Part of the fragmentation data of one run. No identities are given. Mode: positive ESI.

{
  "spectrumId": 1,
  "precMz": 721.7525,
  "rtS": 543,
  "peaks": [[721.7513, 100], [704.6227, 6], [686.6091, 7], [653.6556, 7], [635.6477, 2], [634.6453, 12], [616.6342, 2], [580.5253, 2], [413.2529, 1], [370.3526, 7], [369.3535, 12], [284.2974, 1], [88.1134, 35], [59.0623, 2]]
}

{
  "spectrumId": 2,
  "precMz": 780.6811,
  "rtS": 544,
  "peaks": [[780.6716, 100], [763.6298, 10], [745.6229, 16], [745.5984, 12], [733.5812, 8], [727.5952, 14], [721.4822, 5], [721.4575, 8], [712.3844, 20], [597.4743, 21], [493.3344, 12], [238.0430, 5], [184.0736, 6], [102.1287, 11]]
}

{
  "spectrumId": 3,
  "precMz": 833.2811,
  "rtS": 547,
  "peaks": [[578.1266, 12], [504.1083, 21], [503.1064, 13], [430.0894, 19], [429.0885, 17], [416.0374, 12], [415.0370, 11], [356.0710, 81], [355.0706, 100], [341.0178, 12], [282.0522, 19], [281.0519, 34], [222.0855, 9], [221.0847, 22]]
}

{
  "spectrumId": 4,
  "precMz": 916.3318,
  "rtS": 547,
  "peaks": [[916.3297, 28], [881.7355, 8], [880.7387, 100], [814.4049, 4], [614.4896, 2], [604.5298, 3], [602.5137, 6], [601.5183, 4], [600.5002, 8], [598.4888, 8], [597.5062, 3], [339.2793, 2], [102.1283, 11]]
}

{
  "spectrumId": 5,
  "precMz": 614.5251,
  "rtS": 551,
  "peaks": [[597.3961, 15], [579.5311, 51], [579.5015, 10], [489.0550, 14], [453.3877, 4], [313.2745, 15], [281.0150, 34], [266.9965, 17], [133.0910, 10], [116.1481, 5], [102.1306, 9], [88.1137, 100]]
}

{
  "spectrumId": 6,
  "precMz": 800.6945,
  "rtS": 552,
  "peaks": [[800.6872, 100], [782.7720, 2], [782.7424, 3], [782.7068, 3], [393.2929, 9], [392.2844, 13], [391.2855, 5], [391.2753, 3], [279.1602, 5], [264.2656, 1], [184.0667, 1], [150.0243, 1], [149.0215, 5], [88.1132, 22]]
}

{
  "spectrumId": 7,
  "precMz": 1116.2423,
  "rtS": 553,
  "peaks": [[1116.2413, 66], [1099.2019, 15], [1009.1639, 100], [993.1354, 75], [919.0953, 3], [905.0603, 45], [831.0513, 6], [816.9843, 11], [771.0778, 3], [743.0011, 3], [742.9710, 5], [683.0195, 5], [608.9873, 2], [221.0847, 3]]
}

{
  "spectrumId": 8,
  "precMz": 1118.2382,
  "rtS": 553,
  "peaks": [[1118.2433, 100], [1101.2173, 21], [1011.1591, 99], [1009.1830, 6], [995.1278, 81], [994.1398, 9], [993.1324, 4], [907.0577, 41], [906.0701, 10], [818.9911, 13], [742.9764, 5], [730.9352, 4], [684.0258, 4], [221.0871, 5]]
}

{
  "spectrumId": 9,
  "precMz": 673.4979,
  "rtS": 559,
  "peaks": [[673.5039, 13], [656.6205, 6], [638.6160, 100], [560.0529, 3], [505.4715, 4], [371.3563, 52], [370.3557, 85], [369.3521, 32], [358.3415, 23], [304.2308, 3], [303.2330, 4], [288.2820, 3], [175.1464, 4], [147.1134, 6]]
}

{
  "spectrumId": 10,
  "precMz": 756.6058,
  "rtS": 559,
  "peaks": [[756.6092, 100], [714.5989, 3], [696.5864, 33], [636.5330, 1], [633.5325, 1], [416.3136, 1], [397.2919, 2], [369.3548, 1], [360.3453, 1], [355.2556, 6], [337.2409, 19]]
}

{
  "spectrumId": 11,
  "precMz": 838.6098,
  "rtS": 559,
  "peaks": [[838.6199, 63], [821.6711, 3], [821.6420, 2], [778.5836, 100], [773.5468, 7], [761.5105, 4], [595.4684, 4], [577.5210, 3], [551.5067, 3], [549.4894, 2], [543.4485, 4], [543.4272, 3], [498.3110, 3], [419.2440, 8]]
}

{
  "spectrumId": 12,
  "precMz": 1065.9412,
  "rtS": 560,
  "peaks": [[1065.9316, 19], [1048.8696, 6], [1048.8333, 4], [675.6632, 27], [658.6393, 3], [640.6227, 71], [408.3091, 4], [391.2845, 100], [360.3496, 4], [279.1602, 8], [261.1493, 3], [167.0356, 3], [149.0224, 8]]
}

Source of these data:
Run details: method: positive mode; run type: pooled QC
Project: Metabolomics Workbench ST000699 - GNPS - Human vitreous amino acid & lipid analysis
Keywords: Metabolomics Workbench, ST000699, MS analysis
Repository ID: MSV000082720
